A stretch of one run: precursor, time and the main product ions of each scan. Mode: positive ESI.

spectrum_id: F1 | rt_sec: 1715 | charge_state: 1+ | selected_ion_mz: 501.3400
443.361 [14.4]; 444.282 [100.0]; 445.234 [87.3]; 445.840 [5.1]
//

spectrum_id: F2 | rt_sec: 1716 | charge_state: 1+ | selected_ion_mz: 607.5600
184.028 [18.0]; 247.199 [12.6]; 248.189 [11.5]; 265.195 [53.6]; 266.209 [54.8]; 267.223 [31.7]; 268.216 [22.0]; 321.254 [10.8]
322.253 [15.2]; 532.557 [16.7]; 551.218 [26.0]; 588.506 [11.2]; 589.469 [99.2]; 607.555 [100.0]
//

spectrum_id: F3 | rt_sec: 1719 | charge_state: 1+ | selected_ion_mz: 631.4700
132.112 [7.6]; 265.230 [12.4]; 271.267 [7.9]; 272.201 [5.0]; 293.317 [13.7]; 341.261 [65.9]; 342.283 [100.0]; 343.273 [39.6]
345.307 [7.6]; 346.315 [9.4]; 347.394 [5.3]; 575.470 [4.8]; 613.464 [10.3]; 614.509 [15.9]
//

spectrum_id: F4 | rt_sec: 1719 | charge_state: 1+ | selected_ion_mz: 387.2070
275.083 [23.1]; 331.146 [100.0]; 387.208 [63.5]
//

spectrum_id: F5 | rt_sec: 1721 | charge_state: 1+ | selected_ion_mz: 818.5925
183.970 [21.2]; 633.608 [12.5]; 784.589 [47.6]; 800.596 [100.0]
//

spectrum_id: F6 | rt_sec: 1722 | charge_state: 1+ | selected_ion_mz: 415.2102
119.033 [100.0]; 126.981 [8.4]; 132.997 [5.7]; 277.045 [7.3]; 295.056 [26.9]; 359.159 [8.3]; 397.292 [13.1]
//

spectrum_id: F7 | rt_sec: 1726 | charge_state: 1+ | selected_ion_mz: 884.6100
184.038 [14.6]; 282.975 [14.0]; 524.482 [13.5]; 603.732 [7.5]; 624.610 [13.6]; 625.612 [14.2]; 656.628 [7.0]; 699.598 [6.5]
848.711 [19.7]; 849.781 [7.1]; 856.673 [6.7]; 863.395 [7.4]; 866.605 [100.0]; 867.560 [18.8]
//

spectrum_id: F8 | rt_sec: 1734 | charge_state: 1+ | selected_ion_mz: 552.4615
281.127 [4.5]; 298.276 [40.0]; 534.479 [100.0]
//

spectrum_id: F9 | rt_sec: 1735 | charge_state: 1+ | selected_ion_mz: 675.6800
184.073 [100.0]; 185.077 [28.5]; 186.077 [12.3]
//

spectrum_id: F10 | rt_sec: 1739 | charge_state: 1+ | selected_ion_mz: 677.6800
184.003 [32.6]; 184.997 [5.5]; 322.253 [4.5]; 338.311 [48.0]; 339.320 [100.0]; 340.289 [54.0]; 603.387 [5.7]; 617.422 [4.5]
621.368 [16.1]; 659.458 [7.4]; 660.450 [8.1]
//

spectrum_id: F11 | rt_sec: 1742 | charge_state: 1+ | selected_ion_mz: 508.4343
254.250 [56.9]; 270.263 [17.6]; 288.307 [6.2]; 298.227 [11.9]; 354.381 [23.9]; 367.353 [6.8]; 421.283 [7.1]; 433.300 [8.7]
434.303 [11.4]; 451.459 [7.9]; 452.303 [13.2]; 489.436 [15.8]; 490.404 [100.0]; 491.397 [18.5]
//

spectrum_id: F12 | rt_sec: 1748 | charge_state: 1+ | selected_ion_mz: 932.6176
286.927 [18.0]; 469.250 [46.4]; 525.308 [74.5]; 581.467 [15.0]; 635.285 [39.5]; 691.220 [100.0]; 747.532 [61.7]; 802.276 [15.1]
803.480 [40.5]; 876.644 [35.3]; 897.636 [20.6]; 914.567 [91.7]; 915.356 [27.5]; 932.629 [80.9]
//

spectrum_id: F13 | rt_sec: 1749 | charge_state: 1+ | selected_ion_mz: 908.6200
227.240 [17.3]; 255.215 [29.7]; 282.962 [33.3]; 628.696 [9.1]; 648.587 [100.0]; 650.567 [25.4]; 653.561 [17.0]; 723.517 [18.8]
761.496 [13.5]; 872.806 [17.5]; 873.644 [12.5]; 879.405 [20.1]; 890.648 [72.6]; 891.619 [28.0]
//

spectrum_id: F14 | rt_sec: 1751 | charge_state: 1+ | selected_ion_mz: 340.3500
304.293 [55.1]; 305.289 [8.0]; 322.303 [100.0]; 323.305 [16.1]
//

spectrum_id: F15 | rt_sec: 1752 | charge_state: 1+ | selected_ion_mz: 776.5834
184.024 [59.5]; 577.562 [29.1]; 591.579 [55.1]; 758.598 [100.0]
//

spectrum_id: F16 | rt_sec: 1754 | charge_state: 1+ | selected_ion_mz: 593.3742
265.178 [6.9]; 298.258 [40.9]; 299.271 [14.7]; 314.285 [10.7]; 321.208 [6.8]; 459.250 [8.5]; 519.302 [13.7]; 536.394 [13.7]
537.343 [100.0]; 547.472 [42.4]; 574.505 [18.4]; 575.469 [62.8]; 576.426 [8.8]; 584.888 [14.4]
//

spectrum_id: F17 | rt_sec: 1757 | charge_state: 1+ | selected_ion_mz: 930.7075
287.027 [21.7]; 298.991 [13.3]; 603.553 [8.6]; 641.346 [11.4]; 669.533 [10.8]; 670.703 [9.2]; 677.183 [12.4]; 765.546 [8.7]
846.457 [13.7]; 874.671 [25.9]; 894.905 [20.4]; 895.725 [8.8]; 912.643 [100.0]; 913.731 [18.9]
//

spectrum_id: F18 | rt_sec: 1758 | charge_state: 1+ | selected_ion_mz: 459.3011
199.168 [4.4]; 291.114 [34.2]; 339.290 [5.9]; 347.176 [100.0]; 402.226 [10.7]; 403.201 [29.2]; 403.236 [45.9]; 459.296 [96.7]
//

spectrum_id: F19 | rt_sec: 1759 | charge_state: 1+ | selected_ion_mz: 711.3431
184.026 [11.0]; 637.391 [6.3]; 655.396 [8.9]; 693.409 [12.3]; 694.328 [100.0]
//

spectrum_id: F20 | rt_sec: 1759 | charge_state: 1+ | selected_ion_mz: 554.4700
195.138 [2.8]; 196.141 [2.6]; 281.174 [0.7]; 282.178 [1.1]; 298.310 [4.2]; 299.313 [5.5]; 300.317 [3.5]; 342.229 [0.8]
343.230 [1.6]; 344.234 [1.1]; 498.393 [1.2]; 535.455 [2.7]; 536.458 [12.2]; 554.468 [100.0]
//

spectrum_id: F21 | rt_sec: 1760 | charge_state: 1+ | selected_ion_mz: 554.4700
298.292 [11.4]; 299.292 [14.5]; 300.310 [6.6]; 343.210 [2.9]; 498.420 [13.2]; 535.519 [41.6]; 536.500 [59.4]; 554.465 [100.0]
//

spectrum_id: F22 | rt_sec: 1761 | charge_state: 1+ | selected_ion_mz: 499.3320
331.145 [4.3]; 387.208 [41.7]; 443.270 [100.0]; 499.333 [73.2]
//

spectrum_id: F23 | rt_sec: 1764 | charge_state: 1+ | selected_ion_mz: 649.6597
119.086 [6.1]; 184.073 [100.0]; 185.077 [11.7]; 312.326 [29.8]; 338.341 [5.2]
//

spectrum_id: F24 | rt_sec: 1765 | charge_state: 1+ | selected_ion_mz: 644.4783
132.097 [100.0]; 191.138 [24.7]; 267.212 [26.5]; 285.237 [43.3]; 303.325 [19.4]; 341.307 [65.6]; 342.325 [22.2]; 359.293 [95.3]
360.297 [24.0]; 569.561 [16.5]; 585.436 [18.0]; 625.686 [19.5]; 626.539 [53.1]; 627.488 [43.8]
//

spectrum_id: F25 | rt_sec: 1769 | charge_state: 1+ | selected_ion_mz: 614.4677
269.163 [23.8]; 270.154 [9.1]; 298.251 [9.9]; 309.274 [10.0]; 327.241 [64.3]; 328.248 [32.2]; 513.442 [8.8]; 557.400 [13.0]
558.369 [37.5]; 579.396 [30.3]; 595.741 [22.4]; 596.504 [85.8]; 597.377 [100.0]; 598.021 [10.6]
//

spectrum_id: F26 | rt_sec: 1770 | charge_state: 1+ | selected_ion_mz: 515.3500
363.249 [4.6]; 402.228 [11.8]; 403.232 [15.4]; 415.318 [8.0]; 433.327 [6.9]; 458.289 [38.2]; 459.293 [100.0]
//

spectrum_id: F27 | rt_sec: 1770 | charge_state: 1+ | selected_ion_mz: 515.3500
457.395 [14.4]; 458.351 [100.0]; 459.280 [33.1]
//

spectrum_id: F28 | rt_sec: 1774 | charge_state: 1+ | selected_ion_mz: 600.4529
269.182 [8.0]; 270.226 [7.2]; 313.245 [100.0]; 314.222 [47.1]; 513.339 [18.4]; 543.460 [9.0]; 544.340 [19.9]; 581.648 [7.6]
582.476 [22.1]; 583.439 [16.8]
//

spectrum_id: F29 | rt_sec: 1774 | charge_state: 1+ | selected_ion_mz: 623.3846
184.073 [13.0]; 399.135 [11.2]; 455.198 [60.5]; 511.261 [100.0]; 567.323 [28.9]
//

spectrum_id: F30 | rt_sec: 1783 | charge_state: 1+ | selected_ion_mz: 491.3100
210.196 [4.7]; 233.131 [4.8]; 379.200 [4.8]; 417.248 [4.3]; 433.265 [9.4]; 434.260 [60.1]; 435.269 [100.0]; 455.397 [9.6]
472.460 [6.3]; 473.384 [32.5]; 474.429 [5.2]
//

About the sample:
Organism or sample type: Homo sapiens
Mass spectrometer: LTQ Orbitrap Velos
Preparation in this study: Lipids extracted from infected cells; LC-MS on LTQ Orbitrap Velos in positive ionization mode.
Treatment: icSARS-CoV delta ORF6 mutant infection
Strain: 2B4
Material: cells
Time: 0 h post-infection
Method: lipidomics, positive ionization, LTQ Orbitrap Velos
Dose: MOI 5
Project: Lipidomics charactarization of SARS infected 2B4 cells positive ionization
